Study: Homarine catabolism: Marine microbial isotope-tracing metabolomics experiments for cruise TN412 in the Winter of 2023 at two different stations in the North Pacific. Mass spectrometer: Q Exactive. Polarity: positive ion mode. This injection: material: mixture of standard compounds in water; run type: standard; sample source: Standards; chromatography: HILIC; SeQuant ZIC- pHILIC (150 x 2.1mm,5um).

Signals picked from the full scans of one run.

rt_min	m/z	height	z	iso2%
16.15	60.064	1.2e5	-	-
16.21	95.050	2.0e5	-	-
16.24	149.023	2.4e5	-	-
16.24	119.069	1.6e5	-	-
16.26	124.087	1.1e5	-	-
16.28	60.064	1.3e5	-	-
16.32	92.037	3.2e5	-	-
16.40	88.076	2.4e5	-	-
16.41	95.050	1.9e5	-	-
16.43	141.000	4.2e5	-	-
16.48	82.538	2.9e5	-	-
16.60	118.086	3.9e5	-	-
16.61	189.160	2.0e7	1	-
16.61	130.086	4.8e5	-	-
16.61	84.081	2.5e5	1	-
16.63	190.157	1.6e5	-	-
16.63	124.087	1.1e5	-	-
16.68	61.040	4.0e5	-	-
16.68	95.050	2.0e5	-	-
16.75	95.050	1.8e5	-	-
16.84	158.015	2.8e5	-	-
16.88	95.050	1.9e5	-	-
16.89	92.037	3.2e5	-	-
16.95	94.546	1.4e5	-	-
17.08	118.086	3.6e5	-	-
17.09	95.050	2.3e5	-	-
17.15	102.092	1.8e5	-	-
17.17	95.050	1.8e5	-	-
17.23	237.987	1.9e5	-	-
17.31	95.050	1.9e5	-	-
17.46	118.086	3.7e5	-	-
17.48	104.071	3.3e5	-	-
17.53	92.037	2.9e5	-	-
17.71	82.538	2.5e5	-	-
17.73	118.086	3.3e5	-	-
17.76	104.071	3.3e5	-	-
17.76	88.076	2.2e5	-	-
17.77	119.069	1.7e5	-	-
17.85	82.538	2.7e5	-	-
17.91	92.037	2.3e5	-	-
17.94	88.076	2.4e5	-	-
18.01	95.050	2.1e5	-	-
18.13	95.050	2.1e5	-	-
18.27	95.050	2.0e5	-	-
18.39	95.050	1.9e5	-	-
18.44	118.086	3.2e5	-	-
18.47	92.037	2.5e5	-	-
18.53	95.050	2.1e5	-	-
18.59	95.050	2.1e5	-	-
18.63	118.086	3.2e5	-	-
18.63	83.061	2.9e5	-	-
18.66	92.037	2.3e5	-	-
18.81	95.050	2.2e5	-	-
18.84	62.061	2.0e5	-	-
18.84	101.026	1.2e5	-	-
18.94	104.071	2.9e5	-	-
18.95	88.076	2.3e5	-	-
18.98	104.071	2.8e5	-	-
19.04	95.050	2.3e5	-	-
19.14	257.933	1.3e6	-	-
19.14	344.929	1.4e5	-	-
19.15	83.061	3.0e5	-	-
19.15	303.902	2.2e5	1	15
19.15	274.959	1.2e5	-	-
19.28	95.050	2.5e5	-	-
19.31	88.076	2.2e5	1	-
19.49	95.050	2.5e5	-	-
19.51	82.538	2.5e5	-	-
19.52	118.086	2.9e5	-	-
19.59	88.076	2.3e5	-	-
19.63	95.050	2.7e5	-	-
19.63	60.045	1.7e5	-	-
19.65	62.061	2.1e5	-	-
19.77	104.071	2.9e5	1	-
19.77	82.538	2.8e5	-	-
19.83	122.007	1.7e5	-	-
19.97	92.037	2.3e5	-	-
20.00	82.538	2.7e5	-	-
20.05	118.086	3.0e5	-	-
20.11	104.071	3.0e5	-	-
20.11	95.050	2.8e5	-	-
20.17	75.056	2.1e5	-	-
20.31	95.050	2.9e5	-	-
20.45	82.538	2.6e5	-	-
20.48	104.071	2.8e5	-	-
20.55	83.061	4.0e5	1	-
20.55	199.041	2.5e5	-	-
20.61	88.076	2.5e5	-	-
20.62	75.056	2.5e5	-	-
20.75	118.086	3.7e5	-	-
20.75	95.050	3.1e5	-	-
20.75	149.023	2.6e5	-	-
20.86	88.076	2.4e5	-	-
20.87	95.050	2.5e5	-	-
20.89	118.086	3.1e5	-	-
20.93	95.050	2.6e5	-	-
21.09	95.050	2.8e5	-	-
21.11	104.071	3.0e5	-	-
21.12	88.076	2.4e5	1	-
21.23	98.072	2.3e5	-	-
21.24	95.050	2.9e5	-	-
21.37	82.538	2.2e5	-	-
21.38	95.050	3.0e5	-	-
21.49	139.018	3.6e5	-	-
21.49	104.071	2.7e5	-	-
21.49	62.061	2.0e5	-	-
21.55	95.050	3.4e5	-	-
21.59	141.000	6.2e5	-	-
21.59	88.076	2.4e5	-	-
21.66	118.086	2.4e5	-	-
21.69	82.538	3.1e5	-	-
21.80	104.071	2.5e5	1	-
21.85	95.050	4.0e5	-	-
21.86	82.538	2.9e5	-	-
21.97	104.071	2.6e5	-	-
22.04	118.086	2.7e5	-	-
22.04	98.072	2.2e5	-	-
22.05	88.076	2.5e5	-	-
22.08	95.050	3.5e5	-	-
22.08	82.538	3.1e5	-	-
22.13	95.050	3.7e5	-	-
22.16	60.045	2.3e5	-	-
22.22	88.076	2.4e5	-	-
22.25	104.071	2.6e5	-	-
22.38	119.069	1.9e5	-	-
22.42	101.026	1.7e5	-	-
22.45	75.056	2.3e5	-	-
22.49	92.037	1.6e5	-	-
22.53	118.035	2.0e5	-	-
22.58	95.050	3.6e5	-	-
22.66	83.061	2.1e5	-	-
22.67	104.071	2.6e5	-	-
22.69	95.050	3.9e5	-	-
22.69	118.035	2.1e5	-	-
22.83	139.018	3.9e5	-	-
22.83	88.076	2.1e5	-	-
22.87	95.050	4.3e5	-	-
22.93	118.086	2.9e5	-	-
22.93	88.076	2.0e5	-	-
23.18	155.982	2.2e5	1	-
23.18	90.092	1.4e5	-	-
23.23	82.538	5.5e5	-	-
23.26	269.010	1.7e5	-	-
23.29	313.000	2.5e5	-	-
23.31	123.041	1.2e7	-	-
23.31	141.051	3.2e6	-	-
23.31	125.038	1.9e6	-	-
23.31	97.992	9.2e5	-	-
23.31	139.018	4.5e5	-	-
23.31	225.021	3.0e5	-	-
23.37	88.076	2.2e5	-	-
23.40	143.030	2.4e5	-	-
23.43	60.045	3.2e5	-	-
23.43	160.012	1.5e5	-	-
23.51	140.004	3.4e5	-	-
23.51	216.005	1.5e5	-	-
23.52	102.022	4.5e5	-	-
23.61	60.045	3.7e5	-	-
23.61	95.086	2.4e5	-	-
23.77	100.025	3.5e6	-	-
23.77	82.014	2.7e6	-	-
23.77	102.022	5.2e5	-	-
23.77	84.012	4.8e5	-	-
23.77	118.087	3.1e5	-	-
23.77	87.092	2.9e5	-	-
23.77	111.092	2.0e5	-	-
23.77	116.989	1.8e5	-	-
23.77	97.076	1.7e5	-	-
23.78	60.045	4.4e5	-	-
23.78	91.543	1.7e5	-	-
23.89	77.039	1.8e5	-	-
24.01	120.972	2.5e5	-	-
24.05	102.022	4.9e5	-	-
24.22	118.035	5.4e5	-	-
24.23	83.038	1.1e5	-	-
24.25	77.039	1.8e5	-	-
24.26	90.092	1.5e5	-	-
24.28	88.076	2.8e5	-	-
24.36	102.022	5.2e5	-	-
24.36	98.072	1.6e5	-	-
24.42	83.038	1.3e5	-	-
24.50	82.538	8.7e5	-	-
24.54	141.000	1.3e6	-	-
24.54	140.004	1.6e5	-	-
24.59	88.076	2.8e5	-	-
24.62	77.039	2.1e5	-	-
24.66	88.076	3.0e5	-	-
24.72	90.092	1.6e5	-	-
24.74	120.972	4.3e5	-	-
24.74	62.982	3.9e5	-	-
24.77	128.954	1.1e6	-	-
24.79	75.056	3.2e5	-	-
24.79	236.072	2.1e5	-	-
24.79	101.071	1.5e5	-	-
24.80	103.087	1.4e5	-	-
24.85	88.076	2.7e5	-	-
24.92	61.040	8.2e5	-	-
